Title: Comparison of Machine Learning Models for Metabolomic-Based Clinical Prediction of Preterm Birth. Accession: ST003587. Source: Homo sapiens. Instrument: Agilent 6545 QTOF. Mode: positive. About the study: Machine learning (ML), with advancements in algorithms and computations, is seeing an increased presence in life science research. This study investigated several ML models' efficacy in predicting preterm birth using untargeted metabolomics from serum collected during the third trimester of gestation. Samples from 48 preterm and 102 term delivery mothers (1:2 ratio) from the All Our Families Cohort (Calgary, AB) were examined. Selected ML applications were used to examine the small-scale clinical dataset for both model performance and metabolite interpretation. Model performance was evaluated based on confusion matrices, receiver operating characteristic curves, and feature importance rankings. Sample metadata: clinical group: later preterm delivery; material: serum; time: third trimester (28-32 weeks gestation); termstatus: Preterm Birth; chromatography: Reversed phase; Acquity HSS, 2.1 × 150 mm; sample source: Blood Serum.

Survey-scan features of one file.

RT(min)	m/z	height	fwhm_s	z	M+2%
4.70	642.391	4.5e2	11	-	-
4.70	163.549	1.5e3	3	-	-
4.70	719.408	1.5e3	15	-	-
4.70	728.413	1.1e3	12	2	-
4.70	211.057	7.7e2	3	-	-
4.70	531.801	7.1e2	12	2	-
4.70	750.426	6.4e2	13	-	-
4.70	291.080	6.2e2	3	-	-
4.70	301.161	4.7e2	6	-	-
4.70	640.364	4.7e2	36	-	-
4.70	623.354	3.7e2	14	-	-
4.71	267.120	2.0e3	3	1	-
4.71	283.151	1.6e3	6	-	-
4.71	217.143	1.0e3	3	-	-
4.71	261.156	8.2e2	3	-	-
4.71	471.195	6.6e2	3	-	-
4.71	671.383	5.2e2	17	2	-
4.71	697.926	3.8e2	8	-	-
4.71	386.204	2.2e3	3	1	-
4.71	783.947	1.0e3	11	-	-
4.71	189.050	7.2e2	4	-	-
4.71	143.036	6.7e2	3	-	-
4.71	112.533	6.5e2	3	-	-
4.71	699.439	6.0e2	12	-	-
4.71	806.461	5.4e2	16	2	-
4.71	751.432	5.3e2	22	-	-
4.71	397.158	4.0e2	3	-	-
4.71	250.143	3.9e2	3	-	-
4.71	665.381	3.7e2	6	-	-
4.72	335.135	1.5e3	3	-	-
4.72	774.942	1.2e3	12	2	-
4.72	471.736	7.0e2	4	2	-
4.72	727.410	6.4e2	10	2	-
4.72	679.886	3.9e2	16	-	-
4.72	238.179	1.2e3	4	-	-
4.72	103.054	6.6e2	3	-	-
4.72	959.555	5.1e2	23	-	-
4.72	210.055	3.9e2	2	-	-
4.73	726.415	6.8e2	14	-	-
4.73	783.445	4.2e2	15	-	-
4.73	734.421	4.0e2	19	-	-
4.73	211.131	4.0e2	5	-	-
4.73	735.922	3.8e2	8	-	-
4.74	784.448	8.9e2	11	-	-
4.74	587.335	7.6e2	13	1	-
4.74	831.479	7.6e2	15	-	-
4.74	219.098	7.3e2	3	-	-
4.74	805.960	5.9e2	12	-	-
4.74	733.423	4.8e2	23	-	-
4.74	350.726	4.2e2	6	-	-
4.74	752.959	3.5e2	5	-	-
4.75	283.114	7.3e2	7	-	-
4.75	461.218	6.1e2	3	-	-
4.75	216.099	5.9e2	3	-	-
4.75	576.349	3.7e2	3	-	-
4.75	279.096	7.7e2	4	-	-
4.75	775.946	6.4e2	10	2	-
4.75	304.180	6.4e2	8	-	-
4.75	622.355	5.7e2	17	-	-
4.75	921.428	5.6e2	3	-	-
4.75	289.159	4.9e2	14	-	-
4.75	236.125	3.9e2	1	-	-
4.76	677.398	1.7e3	10	1	-
4.76	830.476	1.3e3	13	-	-
4.76	168.138	1.2e3	3	-	-
4.76	424.731	4.6e2	9	-	-
4.76	251.124	1.3e3	12	-	-
4.76	736.441	1.2e3	14	-	-
4.76	592.344	6.4e2	12	-	-
4.76	253.140	6.2e2	7	-	-
4.76	427.740	6.0e2	14	-	-
4.76	782.946	5.5e2	17	-	-
4.76	840.484	5.2e2	14	-	-
4.77	525.739	9.2e2	3	2	-
4.77	329.155	7.3e2	5	-	-
4.77	642.869	7.0e2	13	2	-
4.77	363.477	6.4e2	3	3	-
4.77	784.949	4.0e2	10	-	-
4.77	405.758	8.9e2	11	2	-
4.77	218.115	8.2e2	4	-	-
4.77	861.494	5.8e2	14	2	-
4.77	726.917	4.9e2	16	-	-
4.77	587.836	4.8e2	14	-	-
4.77	536.729	4.3e2	2	-	-
4.77	382.818	4.1e2	3	-	-
4.77	281.097	3.8e2	8	-	-
4.78	554.250	7.3e2	3	2	-
4.78	414.235	6.2e2	21	-	-
4.78	121.088	3.9e2	3	-	-
4.78	126.091	1.5e3	4	-	-
4.78	830.978	9.4e2	11	-	-
4.78	483.776	6.4e2	17	-	-
4.78	894.514	4.8e2	21	-	-
4.78	416.749	4.4e2	10	2	-
4.78	917.028	3.8e2	14	-	-
4.79	391.192	7.2e2	6	-	-
4.79	838.480	5.6e2	17	2	-
4.79	227.125	5.3e2	24	-	-
4.79	382.485	5.0e2	3	-	-
4.79	666.771	4.9e2	3	-	-
